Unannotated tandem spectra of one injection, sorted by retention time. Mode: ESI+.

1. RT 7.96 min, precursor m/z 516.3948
Ion m/z	intensity
87.046	2430
106.073	2222
117.067	2048
123.116	2013
165.091	2292
205.123	1528
207.107	2118
223.129	1736
227.134	1631
232.072	2048
243.122	2257
245.140	2708
254.151	2395
263.234	1528
269.147	1910
313.161	1736
313.278	3749
314.284	1805
321.312	1563
381.741	1631
397.241	2187
419.367	2952
422.840	2187
436.400	1840
474.203	1596
477.351	1805
481.351	6976
482.362	3472
483.365	3646
499.359	1978
507.347	1945
513.369	1910
513.896	1805
514.225	2013
514.383	1840
516.392	10000

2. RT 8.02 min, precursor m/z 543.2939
Ion m/z	intensity
101.069	1399
109.103	2378
133.047	1573
133.084	2028
140.067	1643
142.933	1504
167.063	1399
177.108	1573
187.154	1853
191.184	1714
195.129	2203
217.115	1783
217.168	1923
247.174	1399
261.029	1538
273.226	2028
391.316	1748
397.265	1504
424.328	1923
461.126	1538
463.331	1714
463.404	1433
465.426	1573
466.353	1504
469.368	4336
470.367	1504
486.376	1433
491.382	2168
497.877	1469
500.902	2028
527.387	1538
528.483	2168
540.432	1923
541.394	1609
541.426	1469
543.296	10000

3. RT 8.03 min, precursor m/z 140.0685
Ion m/z	intensity
102.978	7983
140.070	10000

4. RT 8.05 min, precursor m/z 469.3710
Ion m/z	intensity
89.055	6001
102.066	8286
111.122	9287
141.166	8716
142.096	5142
184.887	7715
212.141	6572
239.148	6572
239.249	4714
293.171	6714
313.276	6143
325.237	6572
327.294	5288
373.228	4714
385.182	6284
397.308	6714
407.333	6855
409.160	4143
409.349	3428
413.405	10000
422.852	6143
427.320	4570
450.384	3999
453.351	4714
453.398	6431
460.853	8428
466.370	4570
467.139	5430
467.251	4856
467.315	7573
467.327	5142
467.345	5142
467.522	6431
467.814	3713
469.371	5288

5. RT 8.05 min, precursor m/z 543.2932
Ion m/z	intensity
101.065	1183
109.069	1131
127.150	1431
141.074	742
165.088	813
171.098	689
173.135	901
183.102	813
187.042	883
215.073	1166
229.101	671
233.091	1042
245.130	1042
273.142	1307
289.102	1678
299.145	972
313.279	1007
319.142	1131
330.322	654
339.285	2014
377.299	724
381.325	1272
389.301	1131
402.325	636
439.324	813
439.437	1025
463.391	813
464.350	1149
477.317	760
507.432	689
509.378	989
515.462	831
535.852	742
540.452	972
541.768	831
543.294	10000

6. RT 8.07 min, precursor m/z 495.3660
Ion m/z	intensity
140.071	3342
141.041	1305
154.001	862
156.013	1097
187.100	1802
195.102	1462
202.100	1254
207.093	809
227.174	1018
258.252	1071
259.798	940
261.145	627
357.152	1175
373.213	1305
397.320	1671
450.372	1410
451.347	966
453.292	783
456.978	1122
458.385	1201
459.382	1097
463.409	1279
474.784	783
476.366	1149
476.401	1410
477.379	1488
479.356	1018
481.369	652
489.436	366
493.356	2089
495.365	10000

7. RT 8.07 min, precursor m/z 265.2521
Ion m/z	intensity
85.062	9685
99.891	2380
107.071	9361
109.104	9361
178.083	8888
190.089	6506
195.193	2697
215.825	952
237.230	6983
247.236	6983
249.218	10000

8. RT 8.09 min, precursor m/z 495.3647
Ion m/z	intensity
108.085	1509
174.160	445
182.949	1044
183.103	1025
184.882	774
185.239	561
193.121	870
199.126	1334
217.148	638
219.159	870
235.119	1083
242.842	638
243.841	832
275.838	696
283.180	1238
315.276	580
327.226	1122
346.766	1102
356.717	619
359.158	754
381.295	522
381.326	1180
427.135	657
429.295	1025
439.365	1470
455.343	657
457.378	1083
477.345	1006
477.404	542
477.725	774
478.247	619
485.881	928
487.815	484
490.920	425
493.342	774
495.365	10000

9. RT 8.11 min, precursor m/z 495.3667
Ion m/z	intensity
101.057	565
111.082	632
117.093	767
189.166	525
195.124	861
211.100	552
227.906	511
240.139	660
280.893	485
283.165	834
299.262	660
314.275	781
381.302	552
392.158	754
400.799	632
401.366	592
409.362	485
412.210	511
419.707	498
423.679	807
433.788	471
439.220	485
441.849	740
451.825	498
455.309	471
457.129	579
457.382	525
462.387	579
472.915	794
475.391	942
476.410	485
480.423	592
481.086	592
489.146	498
493.332	875
495.368	10000

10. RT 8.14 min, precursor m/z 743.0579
Ion m/z	intensity
87.044	2500
115.113	4612
117.092	8232
120.052	2585
141.069	2371
157.125	2371
161.115	2328
173.156	10000
175.133	3835
175.155	3232
183.032	3447
195.149	2715
195.805	2974
214.158	5088
223.135	2803
225.108	2198
233.174	4268
235.189	2413
243.170	2803
247.192	2284
248.240	2500
261.203	2715
269.716	5171
270.221	2932
285.207	2500
289.240	2629
298.752	2585
307.743	2284
320.742	3018
346.784	2371
348.768	2759
407.288	2932
414.817	2413
439.362	2284
480.444	2803
564.843	2371

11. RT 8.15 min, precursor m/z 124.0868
Ion m/z	intensity
107.030	2297
124.088	10000

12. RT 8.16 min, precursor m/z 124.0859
Ion m/z	intensity
124.033	3269
124.087	10000

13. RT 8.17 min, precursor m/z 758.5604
Ion m/z	intensity
115.107	2500
133.059	1754
133.089	2462
140.067	2351
146.918	2313
173.151	1754
175.134	2351
183.099	1940
184.887	1978
211.264	1716
232.199	2052
273.196	2686
284.811	2612
293.209	2052
327.240	2239
329.188	2798
397.304	2015
403.250	1829
449.368	1903
469.354	1865
478.146	2798
504.365	1716
511.358	1940
585.375	1978
639.433	1716
661.484	1791
677.447	1791
717.480	1829
736.389	2426
754.075	2277
755.058	4292
755.133	1829
756.041	1791
756.518	10000
757.016	8916
758.563	5410

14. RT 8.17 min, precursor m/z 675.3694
Ion m/z	intensity
111.044	1389
116.065	1639
158.963	1639
177.121	1555
184.895	1194
193.041	2500
209.117	1750
222.156	1278
239.083	1444
288.165	1500
292.178	1166
317.960	1555
321.162	1055
333.175	1278
339.233	1083
353.327	1722
375.213	1278
377.268	1278
401.229	1166
402.245	1389
409.236	1361
425.374	1166
446.335	1417
452.357	1250
500.671	1139
527.345	1389
533.384	1250
539.374	1528
547.981	1222
555.427	1500
556.431	1139
618.598	1472
672.324	1278
672.481	2361
673.582	1472
675.371	10000

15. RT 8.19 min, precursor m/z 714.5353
Ion m/z	intensity
85.100	3713
111.118	3428
140.067	3713
141.160	3286
153.154	4570
167.107	3357
177.113	3215
182.973	2856
195.113	5073
201.106	3857
216.931	4285
258.968	4570
264.869	3142
319.831	3357
329.242	3000
340.142	3501
340.285	3071
371.234	3071
397.189	3286
401.225	3928
417.217	3857
429.233	3928
433.249	3286
439.366	2786
442.718	2786
442.869	4644
461.275	3999
464.277	3000
568.492	2715
617.457	5498
618.400	3000
618.463	2856
633.424	3501
681.486	2715
712.536	3999
714.531	10000

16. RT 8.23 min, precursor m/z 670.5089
Ion m/z	intensity
113.134	2385
133.092	5322
137.058	2339
138.068	2385
177.121	1881
183.102	1926
183.204	3164
193.119	2294
212.106	2935
221.141	2751
232.129	2064
233.024	2339
240.117	2385
259.170	2844
281.179	1973
283.169	2294
299.296	3120
347.207	2339
350.202	1926
389.353	1835
397.217	2339
401.205	2432
406.338	1835
416.272	2708
450.326	1881
535.383	2294
577.300	1973
577.438	2568
583.343	2294
599.174	2844
624.476	2202
625.495	2156
649.501	2385
668.479	2018
668.562	2064
670.510	10000

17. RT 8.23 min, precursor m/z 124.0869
Ion m/z	intensity
124.086	10000

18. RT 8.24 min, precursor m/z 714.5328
Ion m/z	intensity
87.046	3474
135.103	3833
173.159	3293
222.909	2993
231.067	2156
233.175	2036
240.891	2455
247.142	1917
267.099	2036
269.134	2455
281.059	3533
287.131	2275
288.129	3474
290.163	3232
291.163	2395
310.844	2335
323.175	2036
360.228	1917
435.304	1737
442.865	2935
443.275	1917
505.424	2455
549.346	2395
571.378	1976
581.165	2216
596.510	1677
625.281	1857
653.418	2993
653.464	3652
661.467	2993
667.842	1917
675.467	2455
697.565	2156
705.217	1917
708.885	1677
714.531	10000

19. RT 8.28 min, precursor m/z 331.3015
Ion m/z	intensity
95.014	4661
141.090	4238
148.094	5171
149.062	2712
151.072	2966
201.857	3899
220.884	3052
234.976	3389
243.223	5083
295.159	3645
308.902	4746
316.155	2203
331.297	10000

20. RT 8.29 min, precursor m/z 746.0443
Ion m/z	intensity
99.082	1515
115.111	10000
116.112	1488
117.091	2167
123.079	1462
173.154	6138
173.813	1724
175.131	2532
204.156	1697
205.118	1410
234.200	1436
249.209	3030
251.165	1488
251.187	1436
252.183	1436
261.708	1410
269.719	1462
270.221	1515
289.242	1515
296.907	1827
298.749	1410
328.269	1566
331.248	1515
344.748	1749
366.294	1515
418.144	1410
436.055	1593
445.311	1436
454.249	1515
505.348	1436
510.891	1436
512.379	1541
553.426	1462
621.432	1646
654.557	1462
744.064	1488

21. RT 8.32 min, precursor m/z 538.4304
Ion m/z	intensity
89.059	3223
117.093	2008
127.146	2092
133.084	2720
140.067	3430
162.045	2051
173.135	1422
177.121	1841
205.109	1967
233.181	2218
234.979	2301
239.166	1925
257.256	2175
283.178	2678
302.845	2175
309.782	1171
311.173	2720
325.276	2051
343.328	2092
380.274	2008
393.320	1381
398.057	1171
400.807	2343
411.774	1925
454.045	1339
468.261	2092
477.303	1298
494.414	5522
519.423	1674
520.334	1967
521.409	1882
521.459	2051
522.358	2468
523.349	2218
536.460	1213
538.429	10000

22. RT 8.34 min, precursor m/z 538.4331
Ion m/z	intensity
89.059	4385
111.122	5439
113.060	3508
132.988	4561
133.068	4211
133.084	5967
184.893	4473
200.957	3860
259.974	3508
282.892	5703
284.911	2632
293.158	4211
299.299	4385
310.837	3071
311.180	5967
313.267	2720
330.832	2632
343.317	2896
353.297	4473
376.978	4385
377.832	2106
421.937	2808
423.314	4385
452.708	3333
461.297	2456
472.655	5791
491.096	2544
493.423	4912
495.400	4124
506.457	3596
520.389	3596
521.391	2544
521.445	7983
522.445	3245
536.423	3071
538.428	10000

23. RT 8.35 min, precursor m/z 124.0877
Ion m/z	intensity
94.471	1455
124.085	10000

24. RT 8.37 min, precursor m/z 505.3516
Ion m/z	intensity
96.089	3188
97.109	3767
123.055	3479
161.120	3479
173.133	3262
200.132	5796
200.948	3767
221.132	5796
229.138	3115
233.172	3623
243.152	4275
297.260	3840
311.212	3550
313.147	1957
336.259	2463
341.335	4927
352.804	3696
355.216	2391
369.157	2610
402.309	4204
410.899	4204
437.185	1377
440.250	2610
442.342	2827
444.817	3188
459.331	1522
465.302	1957
467.401	3044
477.343	3262
486.906	1957
489.414	3262
491.395	1377
499.871	3479
502.826	3696
503.375	2537
505.358	10000

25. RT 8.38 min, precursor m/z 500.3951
Ion m/z	intensity
103.075	4297
109.065	5625
115.111	4375
125.065	4609
146.112	5859
173.151	4141
179.113	4375
182.900	2969
190.029	5000
200.954	1172
209.122	4297
226.949	3125
241.119	4844
292.226	4375
292.852	5938
294.930	3438
322.828	2891
327.291	2578
352.811	938
367.349	3281
387.194	4219
387.225	4922
398.201	2422
411.798	4141
440.287	3281
442.346	2031
443.342	2344
465.353	10000
466.310	2422
466.354	2734
469.393	4922
479.796	3828
481.286	2969

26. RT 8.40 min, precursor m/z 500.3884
Ion m/z	intensity
99.048	3572
125.058	1786
154.092	1683
178.151	2397
191.110	3315
203.181	3928
209.117	10000
221.227	3877
226.952	2449
227.126	5000
252.894	2805
305.181	1582
306.896	1735
313.260	1887
341.783	2805
346.792	1531
347.273	2347
366.077	3572
366.774	2041
408.915	1683
463.370	1990
465.364	6069
466.366	2245
466.418	2092
480.387	3010
481.404	765
483.390	1531
484.361	2347
484.409	2449
500.391	1683

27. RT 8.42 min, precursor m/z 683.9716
Ion m/z	intensity
89.061	2805
102.064	6455
107.085	2698
107.966	2805
117.106	3599
133.091	3174
146.093	2856
147.106	3123
158.965	2805
167.099	2751
169.195	3174
177.113	5342
178.114	3704
212.129	3491
215.128	3015
221.141	5396
222.135	2964
226.958	3069
282.203	3491
337.113	2751
399.825	3440
483.372	2805
513.302	2751
547.339	4075
601.672	3015
628.950	2751
638.197	2910
642.992	3281
652.463	3545
667.544	3333
672.968	4551
675.456	2964
676.940	2751
681.493	10000
682.002	7144
683.973	6934

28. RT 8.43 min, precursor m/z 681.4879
Ion m/z	intensity
117.091	4253
125.132	4178
133.087	10000
135.124	4401
166.093	4850
177.109	9253
178.128	4030
215.128	4476
227.123	4476
277.153	3804
280.822	4328
298.169	4103
299.306	5446
303.205	3804
317.160	4253
330.260	5371
369.184	4178
372.169	4030
400.310	3804
402.293	3729
424.325	3955
435.375	4030
481.281	4253
495.257	4850
509.279	4401
547.363	4328
590.050	3880
607.415	4178
638.478	3804
653.474	5970
672.969	3581
673.489	4774
673.974	4401
673.993	4328
676.459	4476
678.731	3955

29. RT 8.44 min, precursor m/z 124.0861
Ion m/z	intensity
87.861	591
124.087	10000

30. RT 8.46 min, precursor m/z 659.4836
Ion m/z	intensity
87.043	2864
89.059	5298
90.979	2478
111.116	2350
133.086	3633
165.093	3076
174.128	2350
177.119	2478
181.088	2350
183.108	3035
199.124	3462
243.211	4272
248.187	2563
304.265	2222
317.164	2693
317.706	5044
330.245	2393
341.191	2222
347.777	2820
349.199	2435
355.809	2693
395.362	2393
413.741	2222
431.369	2435
433.357	2307
495.392	2222
525.346	2222
604.455	2563
623.468	3035
624.451	2307
641.518	2393
642.458	2136
650.971	6284
651.470	4102
651.970	3120
659.484	10000

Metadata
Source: Homo sapiens
Instrument: maXis
Study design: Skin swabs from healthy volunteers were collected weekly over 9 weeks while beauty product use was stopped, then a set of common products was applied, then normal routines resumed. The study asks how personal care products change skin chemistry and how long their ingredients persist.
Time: week 6.5
Treatment: common beauty products applied
Method: C18 positive ESI, maXis Q-TOF
Material: skin swab, Foot
Clinical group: healthy
Project: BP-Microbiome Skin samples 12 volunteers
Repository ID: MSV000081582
